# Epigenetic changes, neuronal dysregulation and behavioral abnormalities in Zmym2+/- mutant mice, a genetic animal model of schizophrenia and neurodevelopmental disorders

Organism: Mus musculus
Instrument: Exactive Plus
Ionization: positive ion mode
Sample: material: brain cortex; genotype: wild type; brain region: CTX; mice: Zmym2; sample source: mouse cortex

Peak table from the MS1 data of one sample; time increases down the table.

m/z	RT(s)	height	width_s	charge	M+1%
994.786	690	7.4e4	4	-	-
944.771	690	4.6e5	3	1	69
965.699	690	7.9e4	3	1	62
949.726	690	4.6e5	3	1	64
958.786	690	2.0e5	3	1	76
594.619	691	7.4e4	8	1	43
926.729	692	1.1e5	6	1	50
921.774	692	1.0e5	6	1	43
925.726	692	1.8e5	6	-	-
920.771	692	1.7e5	6	-	-
934.787	693	7.7e4	6	-	-
546.400	693	9.4e4	61	-	-
719.574	694	2.5e5	3	1	61
820.739	694	2.1e5	5	1	51
714.618	694	1.8e5	3	1	58
1058.852	694	1.4e5	3	1	72
728.634	694	1.3e5	3	1	59
825.694	694	2.0e5	5	1	58
451.361	694	1.1e5	92	-	-
851.710	694	1.0e5	9	1	62
808.739	695	2.2e5	5	1	49
846.755	695	1.2e5	9	1	53
971.789	695	9.4e4	5	-	-
813.694	695	1.9e5	5	1	57
975.741	696	1.2e5	5	1	67
970.786	696	1.2e5	5	-	-
458.348	697	1.6e5	78	-	-
305.288	697	9.2e4	211	-	-
386.864	697	9.0e4	160	-	-
796.739	698	4.6e5	4	1	53
801.694	698	4.1e5	4	1	50
947.789	698	8.9e4	5	1	38
454.851	698	7.6e4	168	-	-
810.754	698	2.2e5	4	1	56
951.742	698	1.5e5	4	1	67
896.738	698	1.5e5	1	-	-
946.786	699	1.4e5	5	-	-
863.692	699	3.7e5	3	1	84
981.279	700	4.4e5	3	1	86
980.279	700	4.3e5	3	-	-
902.653	700	8.3e4	3	-	-
910.786	700	8.0e5	3	1	62
917.700	700	3.1e5	3	1	56
695.574	702	6.6e5	3	1	51
690.619	702	5.0e5	3	1	51
704.634	702	3.8e5	3	1	46
370.355	702	1.2e5	7	-	-
840.713	702	8.1e4	5	-	-
711.548	702	7.7e4	3	1	51
839.710	703	1.3e5	5	-	-
369.352	703	3.9e5	7	-	-
834.754	703	1.3e5	6	1	60
836.770	703	2.5e5	5	1	55
996.802	703	1.7e5	3	1	76
822.755	704	5.2e5	5	1	54
827.710	704	4.4e5	5	1	61
1001.757	704	1.3e5	3	1	77
256.906	704	7.7e4	116	-	-
645.558	704	1.3e5	4	1	51
608.634	704	1.0e5	5	-	-
877.726	705	4.4e5	4	1	63
936.802	706	6.7e5	4	1	66
886.786	706	2.1e5	3	1	63
893.699	706	7.1e4	3	1	45
872.771	706	4.9e5	3	1	60
810.755	706	3.0e5	5	1	58
943.715	706	2.5e5	3	1	61
824.767	706	1.5e5	7	1	61
816.713	706	1.3e5	4	-	-
815.710	707	2.4e5	5	-	-
848.770	707	5.1e5	6	1	58
853.726	707	4.9e5	6	1	58
862.786	707	2.1e5	6	1	61
977.757	709	4.5e5	3	1	71
986.817	709	1.9e5	4	1	68
972.802	709	4.7e5	4	1	69
993.731	709	7.8e4	3	1	66
666.619	710	8.7e4	4	1	54
953.757	710	1.8e5	6	1	58
948.802	710	1.7e5	6	1	68
671.574	710	1.3e5	3	1	41
962.817	710	7.9e4	5	1	65
898.786	711	4.3e5	4	1	62
912.801	711	2.0e5	4	1	60
903.741	711	4.8e5	4	1	64
879.741	713	4.5e5	4	1	65
895.715	713	7.7e4	3	-	-
874.786	713	4.4e5	5	1	70
888.802	713	2.1e5	4	1	65
836.770	713	2.0e5	6	1	56
841.726	714	1.6e5	6	1	60
272.295	716	8.8e4	239	-	-
845.700	716	2.9e5	3	1	55
938.817	719	6.1e5	3	1	65
945.731	719	2.4e5	3	1	57
867.742	720	7.4e4	8	1	57
872.718	721	1.8e5	4	-	-
871.715	722	2.6e5	4	-	-
647.575	723	1.2e5	4	1	62
950.817	723	2.4e5	3	1	65
955.773	724	2.1e5	4	1	74
905.757	725	7.5e5	4	1	61
900.802	725	6.9e5	4	1	62
921.730	725	1.1e5	3	1	72
964.833	725	1.0e5	4	1	73
914.817	725	3.1e5	4	1	60
897.730	726	1.4e5	4	1	60
891.820	726	2.7e5	5	1	40
843.741	726	1.5e5	5	1	63
890.817	727	5.1e5	4	-	-
332.316	728	1.7e5	269	-	-
369.352	728	3.3e5	5	1	35
673.590	728	2.4e5	4	1	49
668.634	728	1.9e5	3	1	50
682.650	728	1.1e5	4	1	65
1057.296	729	2.0e5	4	-	-
1054.297	729	3.1e5	4	1	103
1058.296	730	1.1e5	4	1	47
926.818	730	3.5e5	4	1	56
940.833	730	1.6e5	4	-	-
931.773	730	3.7e5	4	1	63
941.836	731	1.0e5	4	1	36
933.779	731	8.0e4	4	-	-
869.757	732	9.8e4	5	1	57
902.817	733	3.3e5	5	1	62
916.833	733	1.4e5	5	1	74
907.772	733	3.6e5	4	1	63
873.730	737	2.4e5	4	1	61
957.788	738	1.1e5	4	1	66
952.833	739	9.8e4	4	1	61
899.746	742	1.8e5	4	1	59
892.833	742	5.9e5	4	1	64
934.791	744	1.9e5	3	1	29
928.833	745	2.5e5	4	-	-
942.848	745	1.1e5	4	-	-
933.788	745	2.8e5	4	-	-
929.836	745	1.7e5	4	-	-
943.852	745	8.7e4	4	-	-
904.833	747	2.2e5	5	1	69
836.807	747	7.1e4	3	1	57
909.788	748	2.4e5	4	1	70
841.762	748	1.1e5	4	1	50
918.848	748	1.0e5	5	1	68
327.008	752	7.1e4	231	-	-
429.240	752	8.9e4	2	-	-
901.762	757	1.0e5	4	1	73
880.833	758	6.7e5	4	1	63
885.788	758	6.6e5	4	1	60
894.849	758	3.3e5	4	1	63
906.849	763	1.2e5	5	1	85
911.804	763	1.5e5	5	1	65
920.864	764	7.1e4	6	1	68
843.777	765	1.1e5	4	1	57
402.358	768	9.8e4	273	-	-
869.793	771	8.3e4	5	-	-
279.159	779	1.3e5	279	-	-
908.864	781	7.4e4	6	1	52
913.820	782	7.3e4	5	-	-
289.293	786	6.3e5	279	-	-
364.963	790	7.3e4	130	-	-
413.266	791	2.1e5	209	-	-
273.955	791	7.7e4	126	-	-
548.838	791	1.1e5	86	-	-
318.957	793	7.0e4	105	-	-
361.327	796	2.4e5	221	-	-
420.332	797	4.7e5	329	-	-
304.285	797	4.2e5	278	-	-
356.910	797	8.8e4	132	-	-
388.902	798	7.5e4	87	-	-
422.326	799	2.0e5	245	-	-
245.132	799	1.8e5	210	1	17
308.936	800	2.2e5	141	-	-
390.297	802	7.0e4	128	-	-
288.922	803	4.5e5	179	-	-
366.030	803	2.2e5	177	-	-
252.045	803	1.1e5	242	-	-
385.235	804	1.5e5	210	-	-
486.867	804	9.1e4	110	-	-
374.303	805	1.2e5	208	-	-
620.859	805	7.8e4	68	-	-
286.898	807	7.0e4	68	-	-
350.947	807	8.5e4	139	-	-
244.264	808	2.1e5	274	-	-
377.887	808	1.1e5	93	-	-
296.220	810	1.8e5	211	-	-
358.960	810	1.3e5	119	-	-
262.916	810	9.3e4	51	-	-
344.875	810	5.7e5	114	-	-
295.921	810	7.4e4	91	-	-
242.211	810	7.6e5	218	-	-
246.944	810	6.6e5	126	-	-
376.902	810	1.5e5	90	-	-
432.964	810	8.8e4	152	-	-
610.809	810	8.5e4	69	-	-
227.040	810	7.2e4	157	-	-
280.940	811	1.9e5	84	-	-
238.067	811	3.9e5	253	-	-
326.931	812	1.7e5	140	-	-
490.901	812	1.6e5	146	-	-
278.970	812	1.2e5	101	-	-
